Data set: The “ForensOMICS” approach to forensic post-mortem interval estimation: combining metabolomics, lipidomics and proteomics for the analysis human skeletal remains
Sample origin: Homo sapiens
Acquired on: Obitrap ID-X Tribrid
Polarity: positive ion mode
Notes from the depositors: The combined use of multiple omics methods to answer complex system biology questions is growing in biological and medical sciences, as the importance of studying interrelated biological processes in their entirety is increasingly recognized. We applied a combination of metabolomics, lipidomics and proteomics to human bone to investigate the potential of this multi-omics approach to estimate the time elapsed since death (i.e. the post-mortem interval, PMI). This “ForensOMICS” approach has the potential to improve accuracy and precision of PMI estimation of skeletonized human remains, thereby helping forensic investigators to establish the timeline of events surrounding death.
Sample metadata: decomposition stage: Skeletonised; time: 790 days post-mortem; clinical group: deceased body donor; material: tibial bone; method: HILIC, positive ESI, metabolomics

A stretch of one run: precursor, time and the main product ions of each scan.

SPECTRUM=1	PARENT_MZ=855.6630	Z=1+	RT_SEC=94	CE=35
        MZ  INTENSITY
=====================
  104.9094         53
  110.8860         64
  155.0006         75
  253.9045         87
  339.8342         96
  394.9377         95
  621.1484         96
  632.5486        100
//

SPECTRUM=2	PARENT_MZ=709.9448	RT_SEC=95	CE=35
        MZ  INTENSITY
=====================
  327.0794         12
  328.0827         10
  383.1431         21
  384.1464         24
  439.2056         26
  440.2091         41
  495.2683         39
  496.2718         84
  497.2750          9
  551.3308         14
  552.3345         46
  553.3375          4
  607.3937          9
  608.3970         58
  609.4000          8
  663.4570          5
  664.4604        100
  665.4638         14
//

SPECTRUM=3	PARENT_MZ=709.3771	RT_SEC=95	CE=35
        MZ  INTENSITY
=====================
  327.0793          8
  328.0827          5
  383.1430         14
  384.1464         13
  439.2053         19
  440.2088         23
  495.2683         24
  496.2715         53
  551.3306          8
  552.3342         34
  607.3936          9
  608.3970         52
  663.4570          6
  664.4600        100
//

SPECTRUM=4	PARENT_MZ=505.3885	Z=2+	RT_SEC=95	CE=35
        MZ  INTENSITY
=====================
  102.0670          5
  102.6057          5
  108.5135          5
  109.2907          5
  121.1442          7
  123.3996          6
  133.0851         37
  163.2774          8
  173.4539         25
  173.4633        100
  177.1112         25
  189.7647          7
  221.1378         20
  311.2547          8
  362.2217         15
  547.3317         12
  635.3762          9
  696.4232         10
//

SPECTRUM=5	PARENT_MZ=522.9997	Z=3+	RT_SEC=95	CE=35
        MZ  INTENSITY
=====================
  133.0850        100
  147.3352         38
  147.3435         29
  147.3533         60
  147.3620         53
  147.3705         47
  147.3795         34
  173.4604         64
  177.1111         62
  207.6375         30
  221.1381         57
  268.1901         32
  436.6910         31
  562.7731         38
  648.9517         32
 1249.1597         31
 1372.4479         31
 1380.5178         36
//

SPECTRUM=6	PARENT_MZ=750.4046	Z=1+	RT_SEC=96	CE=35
        MZ  INTENSITY
=====================
  694.3496         16
  709.3774          6
  710.3807        100
//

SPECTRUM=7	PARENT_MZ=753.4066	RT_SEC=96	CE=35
        MZ  INTENSITY
=====================
  696.3481         19
  711.3763          5
  712.3795        100
  753.4053          8
//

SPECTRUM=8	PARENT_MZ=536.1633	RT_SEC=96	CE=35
        MZ  INTENSITY
=====================
   73.0463         11
   91.0568          9
  149.0440         22
  167.0545         19
  221.0833          4
  223.0625          5
  225.0416          6
  239.0938          6
  281.0497         22
  283.0291         10
  299.0603        100
  344.9753         21
  359.0274         10
  415.0354         25
  503.1057         17
//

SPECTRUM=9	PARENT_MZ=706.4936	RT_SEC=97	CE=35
        MZ  INTENSITY
=====================
  117.0912          8
  283.2640         42
  327.0786         13
  383.1429         39
  406.0883          9
  439.2052         57
  482.4449          7
  495.2681        100
  523.7017          6
  535.2804          7
  551.3309         51
  566.9934          7
  607.3932         64
  663.4568         96
  663.5096          7
//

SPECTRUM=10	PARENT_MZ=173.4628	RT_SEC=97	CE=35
        MZ  INTENSITY
=====================
   54.4329         15
   62.1935         16
   67.3539         15
   80.9754         14
   82.3507         16
  103.2002         15
  110.9131         18
  131.8642         16
  136.2319         17
  173.4659        100
//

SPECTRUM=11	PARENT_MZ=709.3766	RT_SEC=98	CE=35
        MZ  INTENSITY
=====================
  383.1427          7
  384.1461          8
  439.2053          8
  440.2087         12
  495.2681         18
  496.2716         32
  551.3312          6
  552.3341         24
  607.3934          9
  608.3969         45
  663.4574          4
  664.4599        100
//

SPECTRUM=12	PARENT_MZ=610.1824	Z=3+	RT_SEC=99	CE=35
        MZ  INTENSITY
=====================
  149.0440          5
  167.0545          4
  173.4647          5
  221.0834          9
  239.0938         17
  285.0084         25
  285.2774          6
  299.0605         21
  343.3193          6
  355.0688        100
  373.0799          4
  415.0354          8
  418.9941         11
  593.4952          7
  610.1809         44
//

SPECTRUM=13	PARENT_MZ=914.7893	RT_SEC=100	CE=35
        MZ  INTENSITY
=====================
   99.1365         50
  106.0405         46
  107.0852         49
  107.9464         44
  112.1340         55
  128.0171         67
  139.0761         61
  225.1530         69
  397.2414         89
  419.9202        100
  439.2188         83
  461.6512         82
//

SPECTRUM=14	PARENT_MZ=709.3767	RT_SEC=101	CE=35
        MZ  INTENSITY
=====================
  327.0791          9
  328.0829          7
  383.1429         17
  384.1464         19
  439.2055         20
  440.2089         30
  495.2683         34
  496.2716         67
  551.3312         10
  552.3344         34
  607.3938         10
  608.3970         52
  663.4567          7
  664.4602        100
//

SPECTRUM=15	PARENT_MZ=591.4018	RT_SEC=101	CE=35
        MZ  INTENSITY
=====================
  109.1006         82
  160.1463         71
  184.8431         75
  264.1155         78
  304.7548         84
  527.1411        100
//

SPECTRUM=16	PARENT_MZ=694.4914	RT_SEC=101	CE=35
        MZ  INTENSITY
=====================
   81.0694         62
   89.0591         73
   93.9827         51
   95.0849         59
  113.8896         46
  165.9597         40
  197.9833         42
  227.1991         66
  319.3360         53
  350.1951         43
  360.8172         43
  383.1393         47
  439.2039         55
  495.2650         99
  506.3505         68
  626.5929         46
  663.4486        100
  676.5501         62
//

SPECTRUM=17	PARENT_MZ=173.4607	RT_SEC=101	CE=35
        MZ  INTENSITY
=====================
   54.0274         26
   91.0535         57
  131.0849        100
//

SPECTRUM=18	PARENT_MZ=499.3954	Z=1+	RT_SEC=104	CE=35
        MZ  INTENSITY
=====================
  173.1436         81
  279.7594         76
  325.6683        100
  400.1804         80
  473.4539         91
//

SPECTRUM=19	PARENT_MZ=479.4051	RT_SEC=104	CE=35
        MZ  INTENSITY
=====================
   89.0593        100
   92.8993         44
  133.0850         73
  136.9350         48
  142.1281         48
  174.9650         46
  197.0772         81
  200.9195         45
  347.3234         46
  351.4163         47
  428.4880         46
  460.1152         59
  469.7821         51
//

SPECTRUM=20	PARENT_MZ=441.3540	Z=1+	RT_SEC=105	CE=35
        MZ  INTENSITY
=====================
  109.1003         35
  126.8513         29
  143.0693        100
  161.0801         44
  308.1568         31
//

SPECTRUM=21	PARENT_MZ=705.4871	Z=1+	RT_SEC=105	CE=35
        MZ  INTENSITY
=====================
   89.0594        100
  113.1002         56
  130.8771         63
  133.0853         79
  184.8434         71
  184.9241         63
  392.6655         79
  410.2648         70
  414.8695         65
  611.6780         68
//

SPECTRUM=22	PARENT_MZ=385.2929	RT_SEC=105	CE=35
        MZ  INTENSITY
=====================
  109.1006          3
  120.0811          3
  324.3237          5
  385.2913        100
//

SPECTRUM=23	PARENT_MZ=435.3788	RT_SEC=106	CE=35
        MZ  INTENSITY
=====================
   69.0119         49
   71.0851         63
   85.1006         59
   89.0592        100
  133.0853         93
  146.1828         53
  305.2784         57
  328.1669         64
  379.6733         70
  417.3358         58
//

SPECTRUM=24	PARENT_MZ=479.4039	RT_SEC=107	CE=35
        MZ  INTENSITY
=====================
   76.0130         49
   89.0592        100
  118.8577         43
  123.1568         47
  128.0224         45
  133.0601         49
  133.0849         76
  177.1119         42
  197.0774         79
  327.3786         51
//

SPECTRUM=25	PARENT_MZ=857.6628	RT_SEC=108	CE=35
        MZ  INTENSITY
=====================
   93.9346         18
  102.0732         22
  125.0899         26
  133.0853        100
  169.9427         35
  177.1109         41
  221.1373         61
  260.1493         38
  275.2697         35
  283.6881         35
  298.1390         35
  321.6792         36
  330.6748         35
  347.4052         40
  371.7630         37
  444.1595         46
  494.0918         39
  857.6608         79
//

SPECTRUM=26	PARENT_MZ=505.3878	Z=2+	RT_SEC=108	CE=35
        MZ  INTENSITY
=====================
  117.0903         11
  133.0852        100
  173.4604          7
  177.1112         50
  199.1242         21
  221.1371         36
  243.1500         10
  362.2205         44
  362.7223         11
  459.2770          8
  496.8737         10
  503.3032         14
  547.3284         19
  564.3551          7
  591.3538         12
  635.3785         12
  652.4071          8
  816.6345          7
//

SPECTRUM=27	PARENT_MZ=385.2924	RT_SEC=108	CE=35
        MZ  INTENSITY
=====================
   81.0696         10
   95.0849         10
  132.9116         10
  233.0962         10
  298.7106         10
  324.3244         32
  385.2917        100
//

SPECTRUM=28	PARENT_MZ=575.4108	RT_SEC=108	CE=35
        MZ  INTENSITY
=====================
  247.1274          1
  296.1919          1
  479.2462          1
  479.2945          3
  575.4107        100
//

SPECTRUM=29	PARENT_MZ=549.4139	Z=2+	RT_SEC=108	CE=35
        MZ  INTENSITY
=====================
  117.0903         12
  133.0852        100
  177.1113         48
  199.1245         17
  221.1375         30
  243.1506         12
  341.3409         10
  353.2164          9
  406.2483         21
  406.7496         12
  414.7616         11
  540.9014         12
  541.4036         10
  591.3572         11
  635.3838         12
  652.4109          9
  679.4103         11
  696.4368         10
//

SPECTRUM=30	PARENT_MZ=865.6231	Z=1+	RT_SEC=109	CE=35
        MZ  INTENSITY
=====================
  105.0692          1
  133.0854          1
  187.1853          1
  584.6476          1
  865.6173        100
//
